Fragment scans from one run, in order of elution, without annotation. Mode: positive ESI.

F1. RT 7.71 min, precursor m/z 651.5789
#m/e;relative abundance
138.053;20.40
168.067;5.19
184.072;8.89
193.156;6.74
337.269;100.00
338.213;5.35
338.273;30.47
355.189;6.05
622.029;5.46
649.417;5.67

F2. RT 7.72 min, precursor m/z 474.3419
#m/e;relative abundance
132.043;3.30
134.059;10.45
153.043;5.78
160.038;14.84
178.049;59.42
179.054;6.31
196.060;100.00
197.063;11.67

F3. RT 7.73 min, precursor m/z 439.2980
#m/e;relative abundance
98.972;14.16
121.099;11.16
137.098;14.16
147.113;10.62
165.091;100.00
189.166;10.21
205.124;9.80
227.184;8.78
275.195;52.39
276.202;14.84

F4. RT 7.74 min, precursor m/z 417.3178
#m/e;relative abundance
95.084;4.89
109.064;6.59
109.101;3.71
137.058;100.00
138.063;8.86
163.080;3.73
165.091;48.00
177.091;13.00
191.108;9.28
203.106;4.22

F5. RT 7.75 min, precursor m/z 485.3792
#m/e;relative abundance
121.099;3.62
165.091;8.80
187.074;4.91
316.304;4.23
317.193;3.56
318.257;3.43
321.276;100.00
322.278;25.38
323.282;3.14
483.345;6.55

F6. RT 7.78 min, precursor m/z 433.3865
#m/e;relative abundance
109.102;3.09
123.079;3.38
137.056;7.15
151.074;100.00
152.081;5.26
163.113;3.84
177.090;12.10
191.105;14.98
192.109;4.63
205.123;6.12

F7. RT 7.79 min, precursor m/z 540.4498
#m/e;relative abundance
102.091;13.29
123.117;14.04
283.261;34.84
284.264;7.62
340.265;3.74
340.321;100.00
341.323;20.76
366.335;9.28

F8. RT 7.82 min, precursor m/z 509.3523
#m/e;relative abundance
151.074;7.52
165.090;84.42
166.094;8.56
187.110;6.35
205.122;64.65
206.125;13.51
245.047;100.00
246.051;9.16
285.078;33.81
286.083;7.25

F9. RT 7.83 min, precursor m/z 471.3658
#m/e;relative abundance
158.997;16.43
165.092;14.84
176.981;14.84
178.052;36.22
196.059;50.00
213.089;33.75
319.264;17.49
320.172;15.55
321.279;100.00
469.327;16.79

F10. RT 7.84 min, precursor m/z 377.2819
#m/e;relative abundance
86.060;50.24
93.069;46.50
116.987;79.12
156.995;47.58
174.135;43.30
180.984;44.90
292.139;46.50
295.199;43.30
335.204;50.77
360.324;100.00

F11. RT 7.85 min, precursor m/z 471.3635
#m/e;relative abundance
151.076;14.44
173.056;6.65
191.110;7.16
196.059;17.02
213.083;11.93
217.109;7.52
243.104;6.97
321.277;100.00
322.277;17.38
469.307;14.41

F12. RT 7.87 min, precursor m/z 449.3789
#m/e;relative abundance
151.075;17.57
152.082;10.39
164.083;31.54
165.090;4.76
189.091;13.43
190.096;3.34
191.106;100.00
192.109;18.70
203.107;7.15
430.350;3.91

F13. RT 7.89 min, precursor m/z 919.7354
#m/e;relative abundance
470.336;26.17
471.342;100.00
472.346;30.37
473.348;4.15
917.684;3.12

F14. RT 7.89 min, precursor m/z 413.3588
#m/e;relative abundance
151.075;100.00
152.078;12.44
177.092;24.21
189.093;6.95
191.105;30.47
203.106;11.32
205.124;8.15
217.117;8.90
335.227;10.25
377.236;20.41

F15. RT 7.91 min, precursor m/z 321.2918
#m/e;relative abundance
91.053;45.39
93.069;35.74
95.084;100.00
105.069;50.59
107.084;32.96
109.100;47.85
113.058;28.37
119.085;41.21
121.100;27.20
131.084;27.59

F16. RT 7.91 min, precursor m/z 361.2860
#m/e;relative abundance
95.085;23.20
98.973;100.00
109.097;16.30
116.986;27.84
134.993;37.11
189.122;44.74
190.125;23.45
281.137;14.17
347.160;14.92
358.333;13.79

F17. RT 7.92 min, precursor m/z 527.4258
#m/e;relative abundance
98.974;31.40
134.995;10.36
189.121;90.09
198.126;100.00
321.279;8.18
335.226;14.34
358.261;55.37
358.763;21.81
377.231;46.36
378.237;15.20

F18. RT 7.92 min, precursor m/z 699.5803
#m/e;relative abundance
189.121;4.85
198.127;7.47
358.263;21.03
358.765;11.79
359.265;3.54
361.270;100.00
362.273;21.42
363.277;3.05

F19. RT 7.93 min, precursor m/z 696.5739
#m/e;relative abundance
189.122;12.60
198.127;21.80
358.262;56.35
358.764;24.41
359.265;6.12
361.270;100.00
362.273;8.61
377.238;6.54

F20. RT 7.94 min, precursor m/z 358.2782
#m/e;relative abundance
98.974;100.00
107.084;25.03
109.100;27.26
116.984;35.78
123.117;15.03
134.992;18.64
189.123;31.60
198.127;30.11
321.273;15.34
335.227;20.81

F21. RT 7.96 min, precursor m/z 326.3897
#m/e;relative abundance
184.204;22.85
186.220;100.00
187.221;20.19
215.139;3.73
271.123;3.55

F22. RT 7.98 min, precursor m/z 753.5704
#m/e;relative abundance
165.090;6.55
328.156;10.31
357.271;8.10
592.432;100.00
593.440;50.34
594.441;7.97
610.445;28.05
611.447;15.03
626.432;4.50
717.513;6.41

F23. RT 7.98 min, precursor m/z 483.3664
#m/e;relative abundance
163.149;6.87
165.092;9.54
166.095;6.72
173.966;6.33
297.180;9.92
319.260;100.00
320.263;14.28
321.277;22.74
480.315;8.55
481.363;23.21

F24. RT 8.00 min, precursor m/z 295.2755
#m/e;relative abundance
91.052;5.38
95.048;30.20
96.050;6.37
109.102;11.12
111.043;5.66
113.058;100.00
121.101;7.14
132.952;5.45

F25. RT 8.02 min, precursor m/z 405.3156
#m/e;relative abundance
123.079;7.34
150.067;3.43
151.074;100.00
152.079;12.46
177.089;4.76
191.106;17.41
192.111;3.23
205.122;4.22

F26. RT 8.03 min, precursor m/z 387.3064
#m/e;relative abundance
135.080;9.24
149.095;10.80
151.075;56.88
173.095;10.36
175.108;8.96
177.087;15.52
189.127;7.95
191.107;100.00
192.110;12.71
205.123;8.62

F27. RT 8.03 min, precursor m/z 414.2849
#m/e;relative abundance
109.101;11.92
119.084;10.82
137.060;28.86
149.095;11.72
152.033;14.33
161.135;16.67
164.081;10.10
165.089;100.00
203.114;15.44
205.125;17.79

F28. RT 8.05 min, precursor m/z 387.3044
#m/e;relative abundance
135.079;5.71
151.074;40.67
163.111;5.58
175.110;17.58
176.083;8.95
177.090;25.20
189.124;7.43
191.107;100.00
192.110;7.34
205.123;23.30

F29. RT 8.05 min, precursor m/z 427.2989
#m/e;relative abundance
95.082;13.02
119.087;9.16
123.116;10.20
149.094;100.00
151.074;33.54
165.091;71.48
205.128;11.55
311.188;19.17
329.199;32.30
330.209;11.67

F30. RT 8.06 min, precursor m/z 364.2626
#m/e;relative abundance
108.043;32.67
110.059;21.85
136.038;100.00
137.046;11.99
154.049;14.82
164.031;6.89
193.189;9.09
211.206;10.68
248.128;7.17
346.238;15.30

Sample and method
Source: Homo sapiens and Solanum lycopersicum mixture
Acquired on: maXis
Study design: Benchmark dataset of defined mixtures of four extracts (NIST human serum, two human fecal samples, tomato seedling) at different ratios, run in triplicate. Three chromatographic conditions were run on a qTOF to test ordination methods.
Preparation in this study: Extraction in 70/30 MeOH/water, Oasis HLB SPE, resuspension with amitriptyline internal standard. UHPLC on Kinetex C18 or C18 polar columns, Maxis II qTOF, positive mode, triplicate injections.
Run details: extract: 70/30 methanol/water, SPE Oasis HLB; serum percent: 0; material: mixture of human serum (NIST SRM 1950), human fecal extracts and tomato seedling extract
Study: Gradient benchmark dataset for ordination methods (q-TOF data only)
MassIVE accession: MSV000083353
